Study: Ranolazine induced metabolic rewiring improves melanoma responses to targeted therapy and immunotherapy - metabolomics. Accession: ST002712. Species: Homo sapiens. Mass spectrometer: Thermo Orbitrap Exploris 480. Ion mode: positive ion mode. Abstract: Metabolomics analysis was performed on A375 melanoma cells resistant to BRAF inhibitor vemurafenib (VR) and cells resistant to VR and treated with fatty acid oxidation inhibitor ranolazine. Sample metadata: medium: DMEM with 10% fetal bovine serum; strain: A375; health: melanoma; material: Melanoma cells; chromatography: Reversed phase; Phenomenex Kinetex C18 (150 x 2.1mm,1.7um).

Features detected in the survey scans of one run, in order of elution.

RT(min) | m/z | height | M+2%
3.03 | 154.134 | 1.0e5 | -
3.03 | 179.129 | 1.0e5 | -
3.03 | 181.145 | 1.0e5 | -
3.03 | 101.107 | 9.9e4 | -
3.03 | 115.087 | 9.9e4 | -
3.03 | 180.124 | 7.0e4 | -
3.03 | 166.134 | 6.8e4 | -
3.03 | 208.156 | 6.7e4 | -
3.03 | 137.082 | 6.4e4 | -
3.03 | 154.097 | 6.3e4 | -
3.03 | 164.118 | 5.8e4 | -
3.03 | 206.140 | 5.8e4 | -
3.03 | 149.095 | 5.4e4 | -
3.03 | 71.060 | 5.3e4 | -
3.03 | 156.150 | 5.2e4 | -
3.03 | 130.134 | 5.2e4 | -
3.03 | 139.098 | 5.1e4 | -
3.03 | 195.160 | 5.1e4 | -
3.03 | 183.160 | 5.0e4 | -
3.03 | 222.171 | 4.3e4 | -
3.03 | 108.056 | 4.0e4 | -
3.04 | 175.098 | 9.3e4 | -
3.05 | 425.215 | 8.5e5 | -
3.05 | 364.342 | 1.7e5 | -
3.05 | 408.309 | 1.5e5 | -
3.05 | 376.319 | 4.9e4 | -
3.05 | 675.423 | 4.7e4 | -
3.05 | 393.298 | 3.9e4 | -
3.05 | 226.180 | 1.1e5 | -
3.05 | 110.522 | 9.5e4 | -
3.05 | 228.196 | 5.5e4 | -
3.05 | 203.091 | 5.4e4 | -
3.05 | 194.115 | 4.2e4 | -
3.06 | 199.180 | 5.6e4 | -
3.06 | 184.986 | 1.9e5 | -
3.07 | 171.149 | 1.7e5 | -
3.07 | 110.522 | 1.2e5 | -
3.07 | 186.981 | 8.0e4 | -
3.07 | 294.155 | 5.0e4 | -
3.07 | 586.374 | 4.8e4 | -
